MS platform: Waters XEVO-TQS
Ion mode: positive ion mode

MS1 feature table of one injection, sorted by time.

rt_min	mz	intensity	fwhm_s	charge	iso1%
4.41	199.262	1.4e6	6	-	-
4.41	165.258	1.2e6	11	-	-
4.43	153.026	3.8e6	9	-	-
4.43	115.946	2.9e6	99	-	-
4.43	71.756	2.3e6	21	-	-
4.43	174.159	2.1e6	8	-	-
4.43	132.981	2.0e6	13	-	-
4.43	153.794	2.0e6	8	-	-
4.43	71.820	1.9e6	17	-	-
4.43	174.223	1.9e6	10	-	-
4.43	86.038	1.7e6	10	-	-
4.43	184.149	1.6e6	8	-	-
4.43	73.741	1.4e6	9	-	-
4.44	111.143	2.3e6	15	-	-
4.44	58.370	2.2e6	44	-	-
4.44	176.400	1.9e6	8	-	-
4.44	155.331	1.7e6	6	-	-
4.44	71.564	1.5e6	9	-	-
4.44	184.277	1.5e6	8	-	-
4.44	86.358	1.2e6	10	-	-
4.46	116.266	2.9e6	62	-	-
4.46	129.715	2.2e6	10	-	-
4.46	111.271	2.1e6	6	-	-
4.46	173.903	1.4e6	9	-	-
4.48	148.607	2.9e6	29	-	-
4.48	149.312	2.6e6	23	-	-
4.48	177.105	2.2e6	7	-	-
4.48	129.651	2.1e6	28	-	-
4.48	164.873	2.0e6	23	-	-
4.48	83.092	1.6e6	6	-	-
4.48	70.987	1.4e6	8	-	-
4.49	184.021	1.5e6	16	-	-
4.49	105.123	1.4e6	21	-	-
4.51	176.336	3.0e6	10	-	-
4.51	148.991	2.5e6	34	-	-
4.51	196.764	2.2e6	12	-	-
4.51	165.322	2.1e6	7	-	-
4.51	235.763	2.1e6	6	-	-
4.51	95.388	2.0e6	5	-	-
4.51	180.499	1.9e6	9	-	-
4.53	103.842	3.0e6	10	-	-
4.53	279.562	2.4e6	34	-	-
4.53	165.193	1.7e6	18	-	-
4.53	278.538	1.7e6	10	-	-
4.54	149.120	3.0e6	53	-	-
4.54	72.076	2.8e6	17	-	-
4.54	153.282	2.7e6	42	-	-
4.54	152.578	2.4e6	7	-	-
4.54	109.926	1.7e6	8	-	-
4.54	159.302	1.4e6	6	-	-
4.56	116.010	3.6e6	25	-	-
4.56	152.770	3.0e6	38	-	-
4.56	116.138	3.0e6	34	-	-
4.56	153.346	2.6e6	24	-	-
4.56	129.779	2.6e6	48	-	-
4.56	121.005	2.4e6	14	-	-
4.56	197.277	2.1e6	9	-	-
4.56	74.190	1.4e6	10	-	-
4.58	235.891	3.3e6	29	-	-
4.58	85.974	3.0e6	30	-	-
4.58	184.149	2.8e6	18	-	-
4.58	176.208	2.5e6	11	-	-
4.58	85.782	2.1e6	17	-	-
4.60	82.900	2.1e6	9	-	-
4.60	245.944	1.8e6	5	-	-
4.60	148.735	1.8e6	23	-	-
4.60	115.626	1.7e6	14	-	-
4.61	70.091	5.7e6	25	-	-
4.61	69.771	5.5e6	29	-	-
4.61	69.707	5.3e6	112	-	-
4.61	83.668	5.1e6	32	-	-
4.61	103.138	4.9e6	21	-	-
4.61	184.213	3.0e6	16	-	-
4.61	110.246	2.6e6	7	-	-
4.61	103.906	2.5e6	27	-	-
4.61	70.795	2.5e6	9	-	-
4.61	124.015	2.4e6	21	-	-
4.61	104.354	2.3e6	24	-	-
4.61	165.065	2.2e6	36	-	-
4.61	116.330	2.1e6	33	-	-
4.61	177.297	1.9e6	13	-	-
4.63	84.309	4.9e6	31	-	-
4.63	95.773	3.8e6	31	-	-
4.63	94.556	3.4e6	18	-	-
4.63	184.341	2.1e6	22	-	-
4.65	83.604	3.8e6	40	-	-
4.65	346.219	3.4e6	13	-	-
4.65	103.330	3.0e6	19	-	-
4.65	86.102	2.0e6	25	-	-
4.65	120.749	1.8e6	6	-	-
4.66	95.901	4.6e6	45	-	-
4.66	124.208	3.4e6	19	-	-
4.66	345.899	3.1e6	14	-	-
4.66	102.561	2.8e6	16	-	-
4.66	148.863	2.7e6	34	-	-
4.66	346.283	2.7e6	6	-	-
4.66	120.493	2.6e6	24	-	-
4.66	184.021	2.5e6	10	-	-
4.66	323.745	2.0e6	8	-	-
4.68	102.945	4.4e6	18	-	-
